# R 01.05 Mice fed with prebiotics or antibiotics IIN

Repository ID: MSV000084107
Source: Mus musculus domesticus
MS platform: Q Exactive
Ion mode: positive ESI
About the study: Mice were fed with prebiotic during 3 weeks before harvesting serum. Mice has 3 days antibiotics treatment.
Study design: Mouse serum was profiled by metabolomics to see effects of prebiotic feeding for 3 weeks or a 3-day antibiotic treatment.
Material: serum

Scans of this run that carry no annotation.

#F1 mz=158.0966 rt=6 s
peaks <- data.frame(mz = c(125.0027, 158.0965, 55.9353, 97.0081, 106.9924, 128.9509, 78.9977, 146.9616, 111.9687, 72.9379),
  intensity = c(100, 71, 67, 64, 44, 17, 12, 12, 11, 11))

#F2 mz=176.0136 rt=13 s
peaks <- data.frame(mz = c(125.0027, 106.9923, 97.0082, 55.9352, 158.0031, 128.9511, 146.9614, 135.9453, 176.0128, 78.9979),
  intensity = c(100, 49, 42, 39, 23, 22, 14, 12, 11, 9))

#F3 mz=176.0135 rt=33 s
peaks <- data.frame(mz = c(125.0027, 106.9923, 97.0081, 55.9353, 158.0029, 128.9510, 176.0131, 146.9614, 78.9977, 135.9454),
  intensity = c(100, 46, 45, 30, 26, 16, 12, 10, 9, 8))

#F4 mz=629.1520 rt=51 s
peaks <- data.frame(mz = c(337.0615, 629.1523, 315.0795, 204.0246, 132.0033, 279.0564, 203.0766, 146.0186, 62.9826, 175.0457),
  intensity = c(100, 36, 16, 13, 12, 8, 7, 5, 4, 4))

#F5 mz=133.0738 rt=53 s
peaks <- data.frame(mz = c(91.0588, 90.0555, 106.1183),
  intensity = c(100, 61, 3))

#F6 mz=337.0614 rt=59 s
peaks <- data.frame(mz = c(337.0616, 204.0244, 132.0033, 203.0775, 279.0565, 62.9825, 146.0190, 175.0454, 178.0087, 138.0531),
  intensity = c(100, 16, 13, 9, 8, 7, 5, 5, 3, 3))

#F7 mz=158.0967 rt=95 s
peaks <- data.frame(mz = c(125.0027, 158.0965, 97.0081, 106.9924, 78.9977, 55.9352, 53.0396, 95.0497, 129.0661, 141.0183),
  intensity = c(100, 70, 67, 45, 16, 9, 9, 6, 5, 4))

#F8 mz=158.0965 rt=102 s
peaks <- data.frame(mz = c(125.0027, 158.0965, 97.0081, 106.9923, 78.9976, 53.0395, 55.9352, 141.0181, 95.0495, 111.9687),
  intensity = c(100, 75, 58, 43, 11, 11, 11, 6, 6, 5))

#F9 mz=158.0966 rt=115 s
peaks <- data.frame(mz = c(125.0028, 158.0964, 97.0081, 106.9923, 78.9978, 55.9352, 53.0395, 95.0497, 111.9688, 70.9424),
  intensity = c(100, 84, 69, 45, 15, 14, 10, 8, 7, 5))

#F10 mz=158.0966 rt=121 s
peaks <- data.frame(mz = c(125.0027, 97.0081, 158.0965, 106.9923, 55.9352, 78.9977, 53.0394, 111.9685, 95.0497, 70.9424),
  intensity = c(100, 67, 66, 46, 15, 13, 8, 6, 6, 5))

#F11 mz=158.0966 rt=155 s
peaks <- data.frame(mz = c(125.0027, 97.0081, 158.0965, 106.9924, 55.9353, 78.9977, 53.0395, 128.9509, 111.9686, 95.0495),
  intensity = c(100, 66, 60, 45, 20, 14, 7, 7, 5, 5))

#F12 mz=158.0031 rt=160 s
peaks <- data.frame(mz = c(125.0028, 97.0081, 106.9924, 55.9352, 78.9977, 53.0394, 111.9687, 95.0496, 70.9425, 128.9510),
  intensity = c(100, 63, 48, 14, 13, 7, 7, 5, 3, 3))

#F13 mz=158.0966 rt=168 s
peaks <- data.frame(mz = c(125.0027, 97.0081, 158.0965, 106.9923, 55.9352, 78.9977, 53.0394, 111.9687, 128.9511, 95.0497),
  intensity = c(100, 62, 51, 42, 17, 13, 8, 6, 5, 4))

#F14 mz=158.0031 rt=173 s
peaks <- data.frame(mz = c(125.0027, 97.0081, 106.9924, 55.9352, 78.9977, 53.0395, 111.9688, 70.9426, 95.0496, 128.9509),
  intensity = c(100, 61, 39, 14, 13, 7, 6, 5, 5, 4))

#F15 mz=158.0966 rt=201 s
peaks <- data.frame(mz = c(125.0027, 97.0081, 158.0964, 106.9923, 55.9352, 78.9977, 111.9686, 53.0395, 128.9507, 95.0497),
  intensity = c(100, 67, 55, 46, 16, 14, 8, 7, 6, 5))

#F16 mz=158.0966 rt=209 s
peaks <- data.frame(mz = c(125.0028, 97.0081, 158.0966, 106.9924, 55.9352, 78.9977, 111.9688, 53.0395, 128.9509, 95.0496),
  intensity = c(100, 66, 55, 49, 19, 15, 8, 7, 6, 5))

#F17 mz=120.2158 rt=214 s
peaks <- data.frame(mz = c(103.0546, 93.0704, 91.0546, 75.1052),
  intensity = c(100, 31, 9, 4))

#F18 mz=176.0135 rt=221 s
peaks <- data.frame(mz = c(125.0028, 106.9924, 97.0081, 158.0029, 55.9353, 176.0132, 78.9977, 128.9508, 146.9613, 135.9452),
  intensity = c(100, 51, 43, 30, 14, 13, 11, 7, 7, 5))

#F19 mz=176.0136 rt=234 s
peaks <- data.frame(mz = c(125.0028, 97.0082, 106.9924, 158.0030, 55.9352, 176.0137, 78.9977, 128.9508, 146.9614, 135.9456),
  intensity = c(100, 49, 42, 27, 15, 13, 11, 10, 6, 5))

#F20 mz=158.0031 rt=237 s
peaks <- data.frame(mz = c(125.0027, 97.0081, 106.9924, 55.9352, 78.9977, 53.0394, 111.9688, 70.9424, 95.0496, 128.9509),
  intensity = c(100, 62, 43, 15, 12, 7, 7, 5, 4, 4))

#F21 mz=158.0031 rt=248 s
peaks <- data.frame(mz = c(125.0027, 97.0081, 106.9923, 55.9352, 78.9977, 53.0395, 111.9686, 128.9508, 95.0496, 146.9612),
  intensity = c(100, 64, 44, 14, 12, 6, 6, 5, 4, 3))

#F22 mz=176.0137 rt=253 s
peaks <- data.frame(mz = c(125.0027, 106.9924, 97.0081, 158.0030, 176.0139, 55.9353, 78.9975, 128.9510, 146.9617, 102.0554),
  intensity = c(100, 47, 42, 26, 11, 9, 8, 4, 4, 3))

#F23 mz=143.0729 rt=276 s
peaks <- data.frame(mz = c(143.0731, 120.0239, 69.0342, 67.9549, 117.0706),
  intensity = c(100, 17, 14, 7, 6))

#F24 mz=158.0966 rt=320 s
peaks <- data.frame(mz = c(158.0965, 125.0028, 97.0081, 106.9924, 78.9977, 148.0188, 130.0081, 55.9351, 120.0240, 93.0373),
  intensity = c(100, 97, 60, 43, 14, 10, 7, 6, 5, 5))

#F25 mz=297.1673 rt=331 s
peaks <- data.frame(mz = c(297.1666, 256.2631, 279.2323, 96.9147, 69.0706, 108.9389, 155.0787, 67.0551, 113.0323),
  intensity = c(100, 11, 8, 7, 7, 7, 6, 6, 5))

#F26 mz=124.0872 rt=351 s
peaks <- data.frame(mz = c(124.0873, 112.0399, 96.0447, 65.9639),
  intensity = c(100, 57, 30, 12))

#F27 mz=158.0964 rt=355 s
peaks <- data.frame(mz = c(158.0965, 125.0027, 97.0081, 106.9924, 148.0186, 78.9976, 130.0082, 120.0239, 141.0184, 112.0758),
  intensity = c(100, 82, 54, 36, 12, 11, 7, 7, 4, 3))

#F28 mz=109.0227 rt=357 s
peaks <- data.frame(mz = c(67.0549, 81.0706, 52.0393),
  intensity = c(100, 47, 25))

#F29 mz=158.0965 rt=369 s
peaks <- data.frame(mz = c(158.0965, 125.0026, 97.0081, 106.9923, 148.0187, 78.9977, 130.0080, 120.0238, 141.0184, 55.9353),
  intensity = c(100, 92, 59, 36, 14, 13, 10, 6, 5, 3))

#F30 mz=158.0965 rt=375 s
peaks <- data.frame(mz = c(158.0965, 125.0027, 97.0081, 106.9924, 78.9977, 148.0184, 130.0080, 120.0240, 141.0185, 55.9353),
  intensity = c(100, 82, 57, 37, 12, 12, 10, 7, 5, 2))

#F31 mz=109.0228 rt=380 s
peaks <- data.frame(mz = c(67.0550, 81.0706, 95.0210, 78.9367, 68.0796),
  intensity = c(100, 33, 29, 28, 28))

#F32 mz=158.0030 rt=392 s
peaks <- data.frame(mz = c(125.0027, 97.0081, 106.9923, 148.0184, 78.9976, 130.0080, 120.0237, 130.0653, 112.0758, 158.0025),
  intensity = c(100, 64, 45, 14, 12, 10, 7, 4, 3, 3))

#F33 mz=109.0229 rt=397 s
peaks <- data.frame(mz = c(67.0551, 81.0706, 52.9807),
  intensity = c(100, 49, 26))

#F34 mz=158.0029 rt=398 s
peaks <- data.frame(mz = c(125.0028, 97.0081, 106.9923, 148.0186, 78.9978, 130.0083, 120.0239, 141.0181, 112.1121, 130.0659),
  intensity = c(100, 70, 48, 16, 14, 10, 8, 3, 3, 3))

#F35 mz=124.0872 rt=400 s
peaks <- data.frame(mz = c(124.0873, 112.0395, 96.0448, 76.0985),
  intensity = c(100, 62, 26, 12))

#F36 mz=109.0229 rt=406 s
peaks <- data.frame(mz = c(67.0550, 94.0097, 85.9794, 68.9531),
  intensity = c(100, 38, 36, 33))

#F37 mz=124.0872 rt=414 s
peaks <- data.frame(mz = c(124.0872, 112.0396, 96.0448, 118.9275, 72.8763),
  intensity = c(100, 43, 20, 11, 9))

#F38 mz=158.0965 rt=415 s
peaks <- data.frame(mz = c(158.0965, 125.0027, 97.0082, 106.9924, 148.0183, 78.9978, 130.0083, 120.0237, 55.9352, 58.0660),
  intensity = c(100, 75, 53, 36, 13, 12, 11, 7, 3, 2))

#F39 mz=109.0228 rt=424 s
peaks <- data.frame(mz = c(67.0549, 68.0502, 99.1258, 70.8925, 66.0814),
  intensity = c(100, 63, 30, 28, 28))

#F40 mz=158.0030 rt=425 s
peaks <- data.frame(mz = c(125.0028, 97.0082, 106.9924, 148.0185, 130.0081, 78.9977, 120.0241, 55.9354, 158.0033, 141.0188),
  intensity = c(100, 75, 47, 17, 13, 12, 9, 3, 3, 3))

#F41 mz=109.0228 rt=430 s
peaks <- data.frame(mz = c(67.0550, 68.0502, 82.0655, 87.0047),
  intensity = c(100, 58, 35, 30))

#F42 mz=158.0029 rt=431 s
peaks <- data.frame(mz = c(125.0027, 97.0081, 106.9925, 78.9976, 148.0184, 130.0084, 120.0241, 158.0031, 141.0183, 55.9352),
  intensity = c(100, 75, 50, 17, 15, 13, 9, 4, 4, 4))

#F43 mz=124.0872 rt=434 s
peaks <- data.frame(mz = c(124.0870, 112.0396, 96.0449),
  intensity = c(100, 34, 20))

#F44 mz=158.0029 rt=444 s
peaks <- data.frame(mz = c(125.0027, 97.0081, 106.9924, 148.0182, 78.9975, 130.0081, 120.0237, 141.0179, 55.9351, 158.0030),
  intensity = c(100, 67, 44, 17, 14, 9, 8, 4, 3, 3))

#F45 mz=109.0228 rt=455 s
peaks <- data.frame(mz = c(67.0549, 81.0709, 68.0502, 68.9934, 68.9900, 86.0506, 56.9523, 50.9853, 75.8785),
  intensity = c(100, 63, 63, 47, 46, 44, 42, 40, 40))

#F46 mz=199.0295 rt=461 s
peaks <- data.frame(mz = c(125.0027, 158.0029, 106.9924, 74.0972, 97.0082, 176.0135, 78.9977, 148.0186, 130.0084, 55.9353),
  intensity = c(100, 56, 53, 31, 30, 23, 15, 9, 7, 7))

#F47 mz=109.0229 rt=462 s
peaks <- data.frame(mz = c(67.0551, 81.0705, 68.0502, 67.0583),
  intensity = c(100, 23, 19, 14))

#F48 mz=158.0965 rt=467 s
peaks <- data.frame(mz = c(158.0965, 125.0027, 97.0081, 106.9924, 148.0186, 78.9977, 130.0078, 141.0185, 120.0240, 55.9351),
  intensity = c(100, 92, 54, 39, 13, 13, 11, 5, 4, 4))

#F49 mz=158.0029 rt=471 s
peaks <- data.frame(mz = c(125.0027, 97.0081, 106.9923, 148.0184, 78.9977, 130.0079, 120.0241, 141.0181, 158.0029, 112.1122),
  intensity = c(100, 70, 46, 18, 17, 13, 11, 5, 4, 4))

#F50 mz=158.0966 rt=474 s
peaks <- data.frame(mz = c(158.0965, 125.0028, 97.0082, 106.9924, 148.0186, 78.9977, 130.0079, 120.0237, 141.0180, 55.9352),
  intensity = c(100, 76, 54, 31, 14, 11, 11, 7, 7, 3))

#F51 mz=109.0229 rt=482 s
peaks <- data.frame(mz = c(67.0550, 75.1199, 81.0702, 92.5725, 104.5857, 55.5893, 64.6150, 50.7009),
  intensity = c(100, 42, 33, 32, 31, 31, 31, 28))

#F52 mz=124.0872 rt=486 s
peaks <- data.frame(mz = c(124.0872, 112.0398, 96.0447, 68.9587),
  intensity = c(100, 31, 19, 15))

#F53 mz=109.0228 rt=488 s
peaks <- data.frame(mz = c(67.0549, 68.9081, 68.0502, 87.0046, 63.0318),
  intensity = c(100, 68, 67, 48, 42))

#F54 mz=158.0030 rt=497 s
peaks <- data.frame(mz = c(125.0028, 97.0081, 106.9924, 148.0186, 78.9977, 130.0082, 120.0239, 158.0031, 141.0180, 55.9352),
  intensity = c(100, 64, 45, 16, 14, 12, 9, 5, 3, 3))

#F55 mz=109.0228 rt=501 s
peaks <- data.frame(mz = c(67.0550, 68.0503, 72.9378, 81.0705, 87.0048, 68.9069),
  intensity = c(100, 98, 73, 65, 56, 51))

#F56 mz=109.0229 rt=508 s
peaks <- data.frame(mz = c(67.0550, 87.0046, 68.9082, 68.0503, 84.9369),
  intensity = c(100, 67, 66, 65, 41))

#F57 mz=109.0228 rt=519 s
peaks <- data.frame(mz = c(67.0551, 68.0503, 72.9378, 53.9467, 70.0957, 96.9608),
  intensity = c(100, 99, 61, 43, 41, 37))

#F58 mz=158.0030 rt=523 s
peaks <- data.frame(mz = c(125.0028, 97.0082, 106.9924, 148.0188, 78.9978, 130.0081, 120.0242, 141.0185, 55.9351, 112.1124),
  intensity = c(100, 74, 44, 17, 16, 11, 9, 5, 5, 4))

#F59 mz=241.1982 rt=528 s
peaks <- data.frame(mz = c(93.0372, 75.0267, 241.1985, 116.0531, 200.2006, 115.0577, 68.9070, 183.8051, 206.7545, 54.0694),
  intensity = c(100, 40, 26, 22, 8, 6, 4, 4, 3, 3))

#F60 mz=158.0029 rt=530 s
peaks <- data.frame(mz = c(125.0027, 97.0081, 106.9924, 148.0184, 78.9977, 130.0083, 120.0238, 158.0033, 141.0184, 55.9352),
  intensity = c(100, 73, 53, 22, 16, 15, 12, 5, 5, 4))

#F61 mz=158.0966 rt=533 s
peaks <- data.frame(mz = c(158.0964, 125.0027, 97.0081, 106.9923, 148.0185, 78.9977, 130.0079, 120.0241, 141.0183, 55.9352),
  intensity = c(100, 66, 44, 34, 11, 10, 9, 7, 5, 5))

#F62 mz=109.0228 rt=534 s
peaks <- data.frame(mz = c(67.0551, 68.0503, 83.5452, 64.5702),
  intensity = c(100, 91, 40, 37))

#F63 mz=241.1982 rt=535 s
peaks <- data.frame(mz = c(93.0372, 75.0269, 241.1977, 116.0531, 115.0577, 200.2004, 223.1703, 67.0551, 53.0507),
  intensity = c(100, 31, 28, 20, 6, 5, 4, 4, 3))

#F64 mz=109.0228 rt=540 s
peaks <- data.frame(mz = c(67.0550, 68.0500, 87.0044),
  intensity = c(100, 76, 45))

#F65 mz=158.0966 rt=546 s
peaks <- data.frame(mz = c(158.0965, 125.0027, 97.0081, 106.9923, 148.0185, 78.9976, 130.0075, 120.0239, 141.0186, 55.9351),
  intensity = c(100, 62, 39, 27, 9, 8, 8, 7, 5, 3))

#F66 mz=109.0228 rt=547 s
peaks <- data.frame(mz = c(67.0546, 72.9378, 68.0504, 90.9483, 77.0632, 99.8877),
  intensity = c(100, 97, 94, 57, 48, 45))

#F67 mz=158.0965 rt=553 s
peaks <- data.frame(mz = c(158.0965, 125.0027, 97.0081, 106.9924, 148.0184, 130.0079, 78.9977, 120.0239, 141.0180, 55.9351),
  intensity = c(100, 67, 43, 30, 11, 8, 8, 6, 6, 4))

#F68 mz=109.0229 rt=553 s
peaks <- data.frame(mz = c(72.9379, 67.0549, 68.0502, 100.9851),
  intensity = c(100, 91, 80, 56))

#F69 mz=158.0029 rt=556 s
peaks <- data.frame(mz = c(125.0027, 97.0081, 106.9923, 148.0187, 130.0081, 78.9977, 120.0238, 141.0178, 55.9352, 69.0707),
  intensity = c(100, 69, 52, 21, 15, 12, 11, 5, 3, 3))

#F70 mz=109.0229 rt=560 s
peaks <- data.frame(mz = c(68.0501, 67.0550, 81.0707, 70.9427, 71.9407),
  intensity = c(100, 64, 61, 51, 44))

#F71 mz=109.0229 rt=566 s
peaks <- data.frame(mz = c(72.9380, 67.0549, 68.0502, 87.0050),
  intensity = c(100, 84, 75, 75))

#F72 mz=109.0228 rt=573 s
peaks <- data.frame(mz = c(67.0550, 72.9378, 68.0502, 81.0703, 58.0529, 56.0828),
  intensity = c(100, 69, 62, 44, 40, 37))

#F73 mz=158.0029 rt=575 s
peaks <- data.frame(mz = c(125.0028, 97.0081, 106.9924, 130.0080, 78.9976, 148.0185, 120.0240, 55.9351, 130.0662, 141.0181),
  intensity = c(100, 63, 42, 16, 14, 13, 11, 4, 4, 3))

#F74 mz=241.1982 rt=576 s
peaks <- data.frame(mz = c(93.0372, 75.0268, 241.1973, 116.0529, 200.2017, 115.0578, 67.0548, 57.0705, 83.0860, 109.0230),
  intensity = c(100, 40, 22, 20, 5, 5, 3, 3, 3, 3))

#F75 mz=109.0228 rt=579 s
peaks <- data.frame(mz = c(67.0550, 72.9378, 68.0501, 87.0047, 90.9484, 81.0706, 55.9354),
  intensity = c(100, 93, 71, 51, 50, 44, 41))

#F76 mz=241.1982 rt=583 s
peaks <- data.frame(mz = c(93.0372, 75.0268, 116.0529, 241.1979, 200.2009, 115.0577, 57.0707, 55.0551, 62.9905, 61.0112),
  intensity = c(100, 34, 24, 23, 5, 5, 4, 4, 3, 2))

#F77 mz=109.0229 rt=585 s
peaks <- data.frame(mz = c(67.0550, 68.0503, 72.9379, 87.0046, 90.9482, 71.9407, 86.0071, 54.0693, 67.0585),
  intensity = c(100, 80, 67, 64, 41, 40, 37, 33, 30))

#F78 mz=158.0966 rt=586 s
peaks <- data.frame(mz = c(158.0965, 125.0027, 97.0081, 106.9923, 148.0187, 130.0082, 78.9977, 141.0182, 120.0238, 55.9352),
  intensity = c(100, 56, 39, 26, 11, 11, 8, 6, 6, 3))

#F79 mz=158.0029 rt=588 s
peaks <- data.frame(mz = c(125.0027, 97.0081, 106.9924, 148.0188, 78.9977, 130.0082, 120.0240, 55.9352, 95.0496, 112.1124),
  intensity = c(100, 69, 48, 20, 17, 15, 10, 6, 5, 4))

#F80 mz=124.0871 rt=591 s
peaks <- data.frame(mz = c(124.0870, 112.0397, 96.0448, 52.0139),
  intensity = c(100, 19, 12, 6))

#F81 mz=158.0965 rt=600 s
peaks <- data.frame(mz = c(158.0966, 125.0028, 97.0082, 106.9924, 148.0187, 130.0083, 78.9979, 120.0239, 55.9352, 141.0181),
  intensity = c(100, 65, 41, 30, 10, 8, 8, 6, 5, 4))

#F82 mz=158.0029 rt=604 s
peaks <- data.frame(mz = c(125.0028, 97.0081, 106.9923, 148.0186, 130.0081, 78.9978, 120.0240, 141.0184, 55.9353, 56.0504),
  intensity = c(100, 64, 42, 20, 14, 12, 11, 8, 4, 4))

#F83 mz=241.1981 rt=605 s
peaks <- data.frame(mz = c(93.0372, 75.0267, 241.1985, 116.0529, 200.2006, 115.0578, 81.0703, 57.0707, 69.0707, 213.1666),
  intensity = c(100, 40, 29, 20, 6, 5, 4, 3, 3, 3))

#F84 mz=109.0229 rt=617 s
peaks <- data.frame(mz = c(68.0503, 72.9379, 67.0550, 87.0044, 81.0704, 70.9426, 62.8877, 56.9246),
  intensity = c(100, 100, 71, 52, 49, 37, 32, 30))

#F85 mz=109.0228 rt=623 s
peaks <- data.frame(mz = c(72.9378, 68.0503, 87.0045, 67.0550, 81.0704, 87.8686, 57.0437),
  intensity = c(100, 88, 84, 73, 67, 36, 32))

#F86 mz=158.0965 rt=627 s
peaks <- data.frame(mz = c(158.0965, 125.0027, 97.0081, 106.9924, 130.0081, 148.0189, 78.9978, 141.0184, 120.0239, 55.9352),
  intensity = c(100, 48, 39, 23, 10, 9, 6, 6, 5, 5))

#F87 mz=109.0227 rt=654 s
peaks <- data.frame(mz = c(68.0501, 67.0549, 72.9380, 87.0047, 86.0070, 85.0375),
  intensity = c(100, 81, 63, 61, 54, 35))

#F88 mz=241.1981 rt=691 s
peaks <- data.frame(mz = c(93.0373, 241.1984, 75.0268, 116.0530, 200.2011, 115.0579, 57.0709, 55.0551, 94.9427),
  intensity = c(100, 37, 33, 22, 12, 6, 6, 3, 3))

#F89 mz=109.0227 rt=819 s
peaks <- data.frame(mz = c(68.0501, 87.0047, 70.9427),
  intensity = c(100, 89, 59))

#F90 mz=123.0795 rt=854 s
peaks <- data.frame(mz = c(83.0610, 81.0708, 82.0533, 82.0740, 97.0177),
  intensity = c(100, 56, 53, 33, 32))

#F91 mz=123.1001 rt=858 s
peaks <- data.frame(mz = c(123.1002, 83.0609, 82.0532, 68.8876),
  intensity = c(100, 2, 1, 1))

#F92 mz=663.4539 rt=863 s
peaks <- data.frame(mz = c(57.0708, 663.4534, 327.0786, 495.2665, 439.2041, 383.1417, 251.0476, 91.0549, 607.3934, 147.1168),
  intensity = c(100, 86, 79, 64, 46, 25, 8, 6, 6, 5))

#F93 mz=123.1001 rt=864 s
peaks <- data.frame(mz = c(123.1002, 83.0611, 82.0533, 82.0655, 81.0706, 79.0548),
  intensity = c(100, 2, 1, 1, 1, 1))

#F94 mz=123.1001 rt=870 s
peaks <- data.frame(mz = c(123.1002, 82.0532, 83.0611, 82.0659, 75.0308),
  intensity = c(100, 3, 2, 1, 1))

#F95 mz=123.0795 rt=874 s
peaks <- data.frame(mz = c(82.0533, 83.0610),
  intensity = c(100, 69))

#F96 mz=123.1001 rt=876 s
peaks <- data.frame(mz = c(123.1002, 83.0610, 82.0534, 82.0659, 82.0737),
  intensity = c(100, 2, 2, 1, 1))

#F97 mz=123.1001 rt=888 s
peaks <- data.frame(mz = c(123.1002, 82.0533, 83.0610),
  intensity = c(100, 15, 2))

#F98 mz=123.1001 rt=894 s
peaks <- data.frame(mz = c(123.1002, 82.0533, 83.0611, 80.0583, 68.8994),
  intensity = c(100, 19, 3, 1, 1))

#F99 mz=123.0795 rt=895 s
peaks <- data.frame(mz = c(83.0611, 82.0532, 82.0658, 108.0763),
  intensity = c(100, 80, 48, 27))

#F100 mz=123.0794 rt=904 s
peaks <- data.frame(mz = c(82.0532, 83.0610, 80.0582),
  intensity = c(100, 28, 9))
